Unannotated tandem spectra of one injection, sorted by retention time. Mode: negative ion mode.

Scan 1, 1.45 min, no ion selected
| m/z (Th) | Abund |
| :--- | :--- |
| 525.500 | 45 |
| 531.501 | 24 |
| 535.917 | 4 |
| 537.667 | 20 |
| 541.250 | 4 |
| 550.441 | 38 |
| 564.341 | 76 |
| 565.417 | 17 |
| 569.250 | 6 |
| 620.352 | 38 |
| 634.833 | 14 |
| 649.624 | 19 |
| 661.614 | 64 |
| 669.086 | 100 |
| 675.583 | 17 |
| 676.423 | 12 |
| 679.583 | 11 |
| 697.335 | 14 |
| 700.670 | 29 |
| 717.019 | 7 |
| 719.259 | 48 |
| 720.750 | 22 |
| 731.083 | 23 |
| 838.250 | 11 |
| 841.333 | 46 |

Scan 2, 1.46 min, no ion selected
| m/z (Th) | Abund |
| :--- | :--- |
| 564.603 | 48 |
| 577.933 | 15 |
| 593.087 | 80 |
| 608.177 | 14 |
| 624.001 | 70 |
| 634.250 | 12 |
| 644.591 | 71 |
| 646.707 | 100 |
| 659.500 | 18 |
| 662.329 | 13 |
| 668.500 | 79 |
| 673.473 | 33 |
| 675.334 | 46 |
| 688.417 | 12 |
| 706.417 | 11 |
| 707.501 | 26 |
| 711.417 | 77 |
| 715.336 | 23 |
| 731.083 | 13 |
| 736.085 | 11 |
| 739.753 | 48 |
| 741.418 | 50 |
| 749.917 | 24 |
| 765.172 | 20 |
| 766.250 | 21 |
| 778.167 | 32 |
| 827.333 | 40 |
| 837.501 | 56 |

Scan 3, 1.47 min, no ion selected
| m/z (Th) | Abund |
| :--- | :--- |
| 550.372 | 62 |
| 551.667 | 28 |
| 556.833 | 21 |
| 558.000 | 7 |
| 564.659 | 38 |
| 565.417 | 4 |
| 585.083 | 19 |
| 619.250 | 9 |
| 620.001 | 100 |
| 622.766 | 10 |
| 624.086 | 10 |
| 624.918 | 15 |
| 631.333 | 6 |
| 646.418 | 35 |
| 674.923 | 41 |
| 680.833 | 4 |
| 688.252 | 51 |
| 706.002 | 19 |
| 716.503 | 24 |
| 730.917 | 22 |
| 735.000 | 23 |
| 745.000 | 13 |
| 762.917 | 13 |
| 777.333 | 96 |
| 779.334 | 52 |
| 798.167 | 19 |
| 810.917 | 95 |
| 836.501 | 10 |

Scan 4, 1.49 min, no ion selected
| m/z (Th) | Abund |
| :--- | :--- |
| 519.250 | 6 |
| 519.917 | 9 |
| 535.418 | 47 |
| 536.750 | 8 |
| 564.382 | 100 |
| 565.689 | 5 |
| 577.667 | 40 |
| 580.167 | 82 |
| 584.500 | 6 |
| 585.168 | 23 |
| 592.500 | 27 |
| 602.083 | 15 |
| 627.083 | 17 |
| 672.750 | 20 |
| 678.500 | 35 |
| 679.149 | 10 |
| 689.339 | 31 |
| 700.417 | 15 |
| 700.918 | 36 |
| 716.333 | 6 |
| 750.084 | 47 |
| 755.001 | 68 |
| 763.500 | 6 |
| 767.833 | 5 |
| 775.835 | 17 |
| 780.250 | 7 |
| 881.000 | 10 |
| 883.405 | 45 |

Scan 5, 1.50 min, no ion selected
| m/z (Th) | Abund |
| :--- | :--- |
| 504.847 | 21 |
| 536.348 | 7 |
| 538.333 | 23 |
| 539.512 | 11 |
| 550.328 | 37 |
| 564.681 | 10 |
| 591.500 | 13 |
| 619.251 | 21 |
| 637.169 | 8 |
| 661.167 | 32 |
| 666.417 | 7 |
| 677.583 | 15 |
| 689.000 | 7 |
| 700.553 | 42 |
| 717.333 | 44 |
| 732.753 | 19 |
| 745.000 | 11 |
| 751.056 | 39 |
| 761.000 | 13 |
| 764.833 | 9 |
| 766.000 | 13 |
| 769.003 | 38 |
| 773.251 | 100 |
| 799.169 | 74 |
| 803.917 | 9 |
| 834.867 | 17 |
| 849.087 | 13 |
| 895.167 | 37 |

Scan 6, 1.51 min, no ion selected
| m/z (Th) | Abund |
| :--- | :--- |
| 537.583 | 28 |
| 564.309 | 100 |
| 565.667 | 58 |
| 571.834 | 29 |
| 579.583 | 6 |
| 581.334 | 18 |
| 639.167 | 3 |
| 646.669 | 25 |
| 648.750 | 12 |
| 652.000 | 10 |
| 663.500 | 27 |
| 671.584 | 8 |
| 700.611 | 6 |
| 721.587 | 10 |
| 722.250 | 31 |
| 743.250 | 4 |
| 746.923 | 44 |
| 762.585 | 34 |
| 765.833 | 6 |
| 773.167 | 9 |
| 786.419 | 25 |
| 795.833 | 5 |
| 857.250 | 40 |
| 859.084 | 21 |
| 864.084 | 29 |
| 867.833 | 27 |
| 876.500 | 76 |

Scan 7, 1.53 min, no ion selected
| m/z (Th) | Abund |
| :--- | :--- |
| 550.417 | 47 |
| 564.706 | 64 |
| 576.917 | 14 |
| 635.667 | 18 |
| 644.083 | 12 |
| 646.869 | 41 |
| 654.833 | 14 |
| 692.917 | 11 |
| 700.495 | 62 |
| 702.751 | 16 |
| 711.583 | 46 |
| 715.750 | 10 |
| 738.916 | 63 |
| 751.250 | 12 |
| 760.085 | 33 |
| 768.917 | 38 |
| 769.932 | 14 |
| 784.005 | 12 |
| 800.083 | 100 |
| 805.833 | 11 |
| 812.526 | 73 |
| 817.167 | 12 |
| 837.535 | 22 |
| 849.167 | 10 |
| 878.185 | 12 |
| 882.502 | 93 |
| 886.835 | 41 |
| 895.000 | 36 |

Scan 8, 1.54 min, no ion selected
| m/z (Th) | Abund |
| :--- | :--- |
| 513.250 | 13 |
| 518.250 | 42 |
| 539.500 | 10 |
| 547.085 | 24 |
| 550.667 | 84 |
| 551.334 | 23 |
| 564.589 | 45 |
| 565.667 | 9 |
| 597.000 | 39 |
| 647.419 | 100 |
| 666.086 | 24 |
| 679.090 | 19 |
| 682.917 | 23 |
| 689.083 | 16 |
| 746.333 | 4 |
| 747.083 | 4 |
| 748.759 | 28 |
| 752.417 | 4 |
| 767.333 | 21 |
| 772.083 | 26 |
| 781.083 | 27 |
| 805.500 | 34 |
| 820.000 | 20 |
| 832.000 | 11 |
| 835.667 | 7 |
| 842.168 | 7 |
| 891.167 | 7 |
| 892.000 | 13 |

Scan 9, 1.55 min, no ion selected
| m/z (Th) | Abund |
| :--- | :--- |
| 505.417 | 32 |
| 516.500 | 4 |
| 537.083 | 27 |
| 539.750 | 36 |
| 550.661 | 55 |
| 551.646 | 38 |
| 563.250 | 19 |
| 564.254 | 32 |
| 564.774 | 100 |
| 565.527 | 73 |
| 589.083 | 9 |
| 700.642 | 95 |
| 702.569 | 23 |
| 713.083 | 27 |
| 716.500 | 44 |
| 717.583 | 9 |
| 718.667 | 23 |
| 738.750 | 50 |
| 741.083 | 28 |
| 742.167 | 16 |
| 776.167 | 10 |
| 786.333 | 9 |

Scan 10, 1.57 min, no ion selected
| m/z (Th) | Abund |
| :--- | :--- |
| 538.838 | 17 |
| 540.252 | 21 |
| 549.250 | 40 |
| 550.590 | 100 |
| 561.333 | 5 |
| 564.407 | 75 |
| 565.500 | 7 |
| 566.583 | 6 |
| 651.000 | 7 |
| 657.599 | 10 |
| 673.000 | 4 |
| 674.757 | 61 |
| 684.918 | 84 |
| 691.583 | 17 |
| 700.338 | 14 |
| 701.784 | 31 |
| 718.417 | 5 |
| 733.337 | 20 |
| 783.085 | 88 |
| 789.750 | 19 |
| 797.834 | 17 |
| 802.836 | 99 |
| 806.419 | 27 |
| 810.167 | 7 |
| 834.000 | 37 |
| 845.921 | 24 |
| 858.833 | 8 |
| 860.001 | 8 |

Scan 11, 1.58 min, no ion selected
| m/z (Th) | Abund |
| :--- | :--- |
| 537.167 | 3 |
| 539.250 | 33 |
| 550.317 | 90 |
| 551.313 | 39 |
| 564.464 | 100 |
| 565.532 | 15 |
| 580.751 | 16 |
| 657.083 | 8 |
| 691.750 | 86 |
| 701.722 | 31 |
| 702.589 | 55 |
| 744.583 | 4 |
| 749.085 | 25 |
| 751.833 | 6 |
| 758.007 | 18 |
| 762.603 | 17 |
| 766.251 | 6 |
| 770.083 | 9 |
| 773.001 | 17 |
| 810.169 | 10 |
| 818.500 | 6 |
| 855.250 | 7 |
| 857.359 | 32 |

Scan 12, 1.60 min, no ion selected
| m/z (Th) | Abund |
| :--- | :--- |
| 541.833 | 5 |
| 550.594 | 39 |
| 559.375 | 21 |
| 564.721 | 100 |
| 565.613 | 31 |
| 569.338 | 22 |
| 585.085 | 9 |
| 627.501 | 31 |
| 632.167 | 6 |
| 664.833 | 18 |
| 673.585 | 15 |
| 688.341 | 4 |
| 703.000 | 12 |
| 705.170 | 10 |
| 729.083 | 7 |
| 730.083 | 37 |
| 737.084 | 37 |
| 745.417 | 6 |
| 747.498 | 20 |
| 762.173 | 14 |
| 768.417 | 7 |
| 783.751 | 49 |
| 810.000 | 6 |
| 883.050 | 86 |
| 885.835 | 64 |

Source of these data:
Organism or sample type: Mus musculus
Acquired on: TSQ Altis
Run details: treatment: control diet (OpenStandard Diet); material: cerebrum (brain); chromatography: None (Direct infusion); sample source: Cerebrum
Title: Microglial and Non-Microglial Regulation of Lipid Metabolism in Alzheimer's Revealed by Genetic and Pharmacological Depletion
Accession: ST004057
